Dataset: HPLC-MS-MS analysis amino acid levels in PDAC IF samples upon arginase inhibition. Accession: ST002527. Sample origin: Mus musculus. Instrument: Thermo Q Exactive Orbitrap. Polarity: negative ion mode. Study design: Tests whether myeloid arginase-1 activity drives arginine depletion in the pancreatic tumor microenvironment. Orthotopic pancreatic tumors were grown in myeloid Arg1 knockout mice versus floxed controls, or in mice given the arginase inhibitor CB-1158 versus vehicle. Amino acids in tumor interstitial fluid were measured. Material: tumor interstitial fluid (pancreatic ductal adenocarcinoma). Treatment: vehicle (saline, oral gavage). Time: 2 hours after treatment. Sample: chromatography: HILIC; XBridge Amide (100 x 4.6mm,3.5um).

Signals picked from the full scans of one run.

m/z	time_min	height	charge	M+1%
114.8943	6.77	1.9e4	-	-
168.9143	6.80	3.3e5	-	-
148.8639	6.80	1.6e5	-	-
152.0024	6.80	7.1e4	-	-
178.8591	6.80	3.3e4	-	-
216.9054	6.80	2.5e4	-	-
200.9316	6.80	1.8e4	-	-
124.9915	6.82	6.8e5	-	-
178.0511	6.82	5.6e4	-	-
293.0661	6.82	2.0e4	-	-
148.0075	6.85	7.2e4	-	-
262.0599	6.85	3.4e4	-	-
126.9874	6.88	2.9e4	-	-
78.9192	6.88	1.7e4	-	-
72.9433	6.90	5.1e5	-	-
142.9730	6.90	3.1e5	-	-
140.9760	6.90	3.0e5	-	-
87.9729	6.90	2.5e5	-	-
89.9698	6.90	1.6e5	-	-
193.9791	6.90	1.3e5	-	-
144.9700	6.90	9.4e4	-	-
74.9403	6.90	8.9e4	-	-
123.9494	6.90	8.8e4	-	-
125.9465	6.90	8.7e4	-	-
128.0296	6.90	5.2e4	-	-
106.9227	6.90	3.9e4	-	-
108.9198	6.90	3.6e4	-	-
329.4827	6.90	3.1e4	-	-
248.9794	6.90	2.7e4	-	-
91.9669	6.90	2.2e4	-	-
199.9703	6.90	1.9e4	-	-
214.9084	6.90	1.7e4	-	-
125.9949	6.90	1.7e4	-	-
195.9762	6.93	1.8e5	-	-
197.9733	6.93	1.0e5	-	-
391.9779	6.93	4.6e4	-	-
393.2782	6.93	4.1e4	-	-
328.4844	6.93	3.2e4	-	-
301.9824	6.93	3.1e4	-	-
330.4814	6.93	2.7e4	-	-
127.9436	6.93	2.6e4	-	-
133.0569	6.93	2.4e4	-	-
253.0850	6.93	2.3e4	-	-
303.9798	6.93	2.2e4	-	-
94.9906	6.96	7.2e5	-	-
131.0350	6.96	3.4e5	1	5
96.9875	6.96	2.9e5	-	-
164.0121	6.96	1.5e5	-	-
83.0506	6.96	9.6e4	-	-
86.0252	6.96	6.5e4	-	-
169.0288	6.96	5.8e4	-	-
166.0092	6.96	5.6e4	-	-
121.0329	6.96	3.9e4	-	-
101.0607	6.96	3.3e4	-	-
133.0141	6.96	3.2e4	-	-
339.2099	6.96	2.0e4	-	-
393.9749	6.96	1.8e4	-	-
302.0665	6.96	1.8e4	-	-
158.0823	6.98	5.6e5	-	-
102.0196	6.98	2.3e5	-	-
131.0454	6.98	2.2e5	-	-
132.0488	6.98	1.4e5	-	-
145.0619	6.98	1.3e5	-	-
129.0325	6.98	5.5e4	-	-
112.9993	6.98	4.2e4	-	-
108.0294	6.98	3.0e4	-	-
164.8396	7.01	5.1e5	-	-
130.9574	7.01	4.8e5	-	-
172.9581	7.01	3.9e5	-	-
144.0666	7.01	3.6e5	-	-
88.0043	7.01	2.6e5	-	-
114.0309	7.01	2.4e5	-	-
286.9120	7.01	2.3e5	-	-
252.9417	7.01	2.0e5	-	-
198.9544	7.01	1.9e5	-	-
96.9220	7.01	1.9e5	-	-
330.9192	7.01	1.8e5	-	-
195.0105	7.01	1.6e5	-	-
176.9812	7.01	1.3e5	-	-
172.0981	7.01	1.3e5	-	-
159.0663	7.01	1.1e5	-	-
232.9248	7.01	9.6e4	-	-
157.9082	7.01	9.2e4	-	-
168.8322	7.01	8.8e4	-	-
261.0075	7.01	8.5e4	-	-
143.0350	7.01	8.3e4	-	-
144.0303	7.01	8.1e4	-	-
159.0299	7.01	7.1e4	-	-
97.0042	7.01	6.7e4	-	-
171.0777	7.01	6.5e4	-	-
178.9784	7.01	5.9e4	-	-
215.0329	7.01	5.8e4	-	-
80.9752	7.01	4.7e4	-	-
173.0045	7.03	7.4e5	-	-
145.0143	7.03	7.1e5	-	-
163.8404	7.03	6.9e5	-	-
165.8374	7.03	6.9e5	-	-
96.9696	7.03	6.4e5	-	-
85.0299	7.03	4.2e5	-	-
201.0257	7.03	3.7e5	-	-
118.9696	7.03	3.3e5	-	-
175.0014	7.03	3.3e5	-	-
187.0195	7.03	3.2e5	-	-
220.9710	7.03	3.2e5	-	-
190.0358	7.03	3.1e5	-	-
250.9815	7.03	3.0e5	-	-
209.9342	7.03	2.8e5	-	-
147.0663	7.03	2.4e5	-	-
98.9666	7.03	2.3e5	-	-
229.0482	7.03	2.1e5	-	-
162.8392	7.03	2.0e5	-	-
167.8344	7.03	2.0e5	-	-
244.0229	7.03	1.9e5	-	-
160.8422	7.03	1.9e5	-	-
187.0977	7.03	1.9e5	-	-
130.0147	7.03	1.8e5	-	-
156.0667	7.03	1.7e5	-	-
194.9556	7.03	1.6e5	-	-
231.0450	7.03	1.6e5	-	-
283.0683	7.03	1.6e5	-	-
194.9059	7.03	1.6e5	-	-
163.0250	7.03	1.6e5	-	-
230.9972	7.03	1.5e5	-	-
115.0037	7.03	1.5e5	-	-
183.0066	7.03	1.3e5	-	-
126.0309	7.03	1.2e5	-	-
211.9310	7.03	1.2e5	-	-
83.0142	7.03	1.1e5	-	-
82.9545	7.03	1.1e5	-	-
245.0069	7.03	1.1e5	-	-
188.0927	7.03	7.8e4	-	-
182.8346	7.03	6.9e4	-	-
166.9836	7.03	6.9e4	-	-
114.0197	7.03	6.9e4	-	-
207.0509	7.03	5.9e4	-	-
124.9881	7.03	5.9e4	-	-
279.0392	7.03	4.6e4	-	-
99.9258	7.03	3.9e4	-	-
89.0467	7.06	6.5e5	-	-
132.9003	7.06	4.5e5	-	-
165.0194	7.06	3.5e5	-	-
137.8918	7.06	2.9e5	-	-
217.1081	7.06	2.2e5	-	-
239.0592	7.06	1.9e5	-	-
213.0043	7.06	1.4e5	-	-
120.0384	7.06	1.3e5	-	-
416.0224	7.06	1.3e5	-	-
181.0719	7.06	8.4e4	-	-
210.0758	7.06	8.2e4	-	-
235.0450	7.06	8.1e4	-	-
300.7489	7.06	7.0e4	-	-
218.0065	7.06	6.1e4	-	-
195.8109	7.08	5.3e5	-	-
190.0721	7.08	3.5e5	-	-
199.8051	7.08	3.3e5	-	-
222.9689	7.08	2.3e5	-	-
214.0219	7.08	2.1e5	-	-
252.9793	7.08	1.7e5	-	-
231.0360	7.08	1.6e5	-	-
156.0755	7.08	1.4e5	-	-
219.0874	7.08	1.1e5	-	-
214.9964	7.08	1.1e5	-	-
184.8318	7.08	1.1e5	-	-
303.0597	7.08	1.0e5	-	-
146.0461	7.08	8.7e4	-	-
126.9052	7.08	7.6e4	-	-
265.0748	7.08	7.3e4	-	-
148.9802	7.11	5.6e5	-	-
247.0135	7.11	5.3e5	-	-
241.0574	7.11	1.4e5	-	-
127.0149	7.11	1.3e5	-	-
149.0457	7.11	1.1e5	-	-
193.0719	7.11	8.9e4	-	-
222.0116	7.13	3.3e5	-	-
261.0465	7.13	2.5e5	-	-
148.9911	7.13	1.9e5	-	-
307.0348	7.15	4.7e5	-	-
277.0241	7.15	4.6e5	-	-
164.9542	7.15	4.6e5	-	-
291.0573	7.15	2.6e5	-	-
92.0335	7.15	2.4e5	-	-
263.0591	7.15	2.4e5	-	-
114.0244	7.15	2.1e5	-	-
98.0246	7.15	2.0e5	-	-
191.0383	7.15	9.7e4	-	-
185.0124	7.18	2.6e5	-	-
288.9860	7.18	1.7e5	-	-
187.3109	7.18	9.1e4	-	-
172.9859	7.20	6.0e5	-	-
89.4150	7.20	3.6e5	-	-
135.0271	7.20	3.6e5	-	-
163.0612	7.20	2.1e5	-	-
155.0099	7.20	1.4e5	-	-
253.0929	7.22	6.3e5	-	-
140.9860	7.22	1.8e5	-	-
149.9945	7.22	1.5e5	-	-
331.1166	7.22	1.4e5	-	-
302.0555	7.22	9.8e4	-	-
192.9980	7.22	9.2e4	-	-
209.0666	7.25	7.3e5	-	-
201.0576	7.25	5.4e5	-	-
80.9752	7.25	3.0e5	-	-
200.0613	7.25	1.6e5	-	-
119.9469	7.25	1.1e5	-	-
165.0226	7.25	9.5e4	-	-
188.9498	7.25	9.3e4	-	-
112.9856	7.27	7.5e5	-	-
146.0459	7.27	2.3e5	-	-
102.9567	7.27	2.0e5	-	-
82.9723	7.27	1.6e5	-	-
278.0550	7.27	1.1e5	-	-
271.0516	7.27	6.4e4	-	-
128.9597	7.29	4.3e5	-	-
229.0483	7.29	3.2e5	-	-
269.0545	7.29	2.6e5	-	-
242.0784	7.29	1.9e5	-	-
243.9680	7.29	1.7e5	-	-
215.0329	7.29	1.5e5	-	-
125.9002	7.29	1.1e5	-	-
231.0454	7.29	1.0e5	-	-
217.0296	7.29	4.2e4	-	-
130.0414	7.29	3.0e4	-	-
160.0616	7.32	7.5e5	-	-
254.0154	7.32	1.7e5	-	-
99.0450	7.32	9.5e4	-	-
89.0541	7.32	8.9e4	-	-
236.0048	7.32	8.9e4	-	-
112.0234	7.32	6.2e4	-	-
209.9342	7.32	6.1e4	-	-
178.9430	7.32	5.8e4	-	-
120.9279	7.32	5.1e4	-	-
130.0590	7.32	4.5e4	-	-
202.9875	7.34	6.4e5	1	5
208.9347	7.34	6.2e5	-	-
135.0315	7.34	1.8e5	-	-
187.0101	7.34	1.6e5	-	-
118.9307	7.34	1.2e5	-	-
221.0659	7.34	1.2e5	-	-
286.9119	7.34	1.0e5	-	-
305.0183	7.34	9.2e4	-	-
205.0919	7.34	8.8e4	-	-
168.9142	7.34	6.4e4	-	-
211.9863	7.34	6.3e4	-	-
214.0486	7.34	5.5e4	-	-
211.0370	7.34	5.4e4	-	-
194.9058	7.34	5.2e4	-	-
145.0871	7.34	4.1e4	-	-
171.0153	7.34	4.1e4	-	-
170.9114	7.34	3.6e4	-	-
226.0751	7.34	3.6e4	-	-
171.9470	7.34	3.0e4	-	-
136.1012	7.37	6.7e5	-	-
219.1075	7.37	2.2e5	-	-
235.0814	7.37	1.9e5	-	-
212.0905	7.37	1.6e5	-	-
130.0927	7.37	1.5e5	-	-
228.0643	7.37	1.4e5	-	-
136.1074	7.37	9.7e4	-	-
198.0748	7.37	8.4e4	-	-
139.1088	7.37	7.2e4	-	-
136.8631	7.37	6.4e4	-	-
195.0631	7.37	5.3e4	-	-
297.2436	7.37	4.4e4	-	-
135.0979	7.37	4.0e4	-	-
187.0195	7.37	3.9e4	-	-
288.0764	7.37	3.6e4	-	-
178.8427	7.37	3.0e4	-	-
188.0104	7.37	2.9e4	-	-
146.0176	7.37	2.7e4	-	-
98.9666	7.39	2.0e5	-	-
212.0235	7.39	7.5e4	-	-
105.0457	7.39	6.5e4	-	-
130.0939	7.39	6.0e4	-	-
92.0255	7.39	4.6e4	-	-
130.1285	7.39	4.0e4	-	-
146.0540	7.39	2.4e4	-	-
253.0308	7.41	3.8e4	-	-
310.1145	7.44	5.4e5	-	-
281.0515	7.44	4.9e5	-	-
263.0407	7.44	4.5e5	-	-
227.0593	7.44	3.8e5	-	-
92.0345	7.44	2.2e5	-	-
201.1134	7.44	1.6e5	-	-
312.1302	7.44	1.5e5	-	-
220.0827	7.44	1.3e5	-	-
262.9895	7.44	1.1e5	-	-
122.0248	7.44	9.3e4	-	-
295.0857	7.44	9.1e4	-	-
116.0254	7.44	7.1e4	-	-
85.9999	7.44	5.6e4	-	-
209.0045	7.44	4.8e4	-	-
93.0457	7.44	4.6e4	-	-
224.9784	7.44	3.5e4	-	-
156.0051	7.44	3.2e4	-	-
266.0887	7.44	2.9e4	-	-
138.0560	7.44	2.7e4	-	-
243.0622	7.46	5.3e5	1	8
230.0468	7.46	1.9e5	-	-
222.0982	7.46	1.1e5	-	-
280.0676	7.46	8.7e4	-	-
94.9906	7.46	7.3e4	-	-
285.0938	7.46	6.8e4	-	-
100.0404	7.46	6.6e4	-	-
222.0450	7.46	6.3e4	-	-
312.0471	7.46	5.8e4	-	-
176.9812	7.46	4.3e4	-	-
143.9915	7.46	3.8e4	-	-
121.9440	7.46	3.5e4	-	-
129.0056	7.46	3.4e4	-	-
176.8435	7.46	3.4e4	-	-
252.0347	7.48	2.5e5	-	-
201.0536	7.48	2.0e5	-	-
221.9764	7.48	6.0e4	-	-
143.0544	7.48	4.6e4	-	-
238.0190	7.48	4.0e4	-	-
282.0843	7.48	3.9e4	-	-
131.0351	7.51	6.4e5	-	-
156.0535	7.51	5.3e5	-	-
153.0543	7.51	5.1e5	-	-
283.0784	7.51	3.6e5	-	-
236.0606	7.51	3.2e5	-	-
87.0454	7.51	2.4e5	-	-
246.0207	7.51	1.6e5	-	-
375.1480	7.51	1.4e5	-	-
211.0824	7.51	1.4e5	-	-
212.0163	7.51	1.3e5	-	-
250.9816	7.51	1.1e5	-	-
306.1263	7.51	1.0e5	-	-
227.9905	7.51	1.0e5	-	-
153.0605	7.51	9.2e4	-	-
181.0145	7.51	9.0e4	-	-
147.0663	7.51	8.7e4	-	-
369.1342	7.51	7.4e4	-	-
206.0025	7.51	7.1e4	-	-
250.0455	7.51	6.5e4	-	-
203.0507	7.51	6.1e4	-	-
214.0130	7.51	5.9e4	-	-
199.0978	7.51	5.9e4	-	-
220.9960	7.51	5.4e4	-	-
346.0849	7.51	5.3e4	-	-
217.0831	7.51	5.1e4	-	-
105.0507	7.51	4.8e4	-	-
244.0229	7.51	4.6e4	-	-
243.1350	7.51	4.0e4	-	-
117.0386	7.51	3.9e4	-	-
286.0786	7.51	3.8e4	-	-
149.0420	7.51	3.5e4	-	-
322.0603	7.51	3.4e4	-	-
311.0621	7.51	3.3e4	-	-
109.0407	7.51	2.5e4	-	-
145.0143	7.53	5.9e5	-	-
89.0481	7.53	3.1e5	-	-
173.0263	7.53	3.0e5	-	-
192.9587	7.53	1.6e5	-	-
214.9965	7.53	1.2e5	-	-
155.0570	7.53	8.0e4	-	-
194.9556	7.53	5.6e4	-	-
132.9465	7.56	3.1e5	-	-
102.0196	7.56	1.6e5	-	-
185.0223	7.56	1.4e5	-	-
152.0485	7.56	8.5e4	-	-
340.1254	7.56	5.9e4	-	-
154.0456	7.56	5.7e4	-	-
121.0393	7.56	4.4e4	-	-
176.0930	7.58	5.6e5	1	7
296.0990	7.58	3.6e5	-	-
241.0929	7.58	2.0e5	-	-
227.0772	7.58	1.8e5	-	-
132.9674	7.58	7.6e4	-	-
162.0773	7.58	7.2e4	-	-
187.0228	7.58	5.1e4	-	-
124.9881	7.58	3.8e4	-	-
141.0361	7.58	2.5e4	-	-
142.0203	7.60	6.9e5	-	-
99.0086	7.60	4.0e5	-	-
263.0408	7.60	2.5e5	-	-
249.0253	7.60	2.2e5	-	-
267.0356	7.60	1.8e5	-	-
124.0404	7.60	1.7e5	-	-
125.9003	7.60	1.2e5	-	-
213.0437	7.60	1.1e5	-	-
130.0147	7.60	1.0e5	-	-
248.9734	7.60	9.1e4	-	-
314.9802	7.60	8.1e4	-	-
144.0304	7.60	8.0e4	-	-
298.1146	7.60	6.5e4	-	-
126.0198	7.60	5.2e4	-	-
338.0729	7.60	4.5e4	-	-
116.9346	7.60	3.9e4	-	-
74.9913	7.60	3.5e4	-	-
61.0201	7.60	2.8e4	-	-
123.9021	7.63	2.7e5	-	-
89.1126	7.63	2.7e5	-	-
89.4180	7.63	2.4e5	-	-
190.0357	7.63	2.2e5	-	-
89.0342	7.63	1.7e5	-	-
145.0619	7.63	1.6e5	-	-
72.9932	7.63	1.4e5	-	-
141.0124	7.63	1.2e5	-	-
280.1037	7.63	1.1e5	-	-
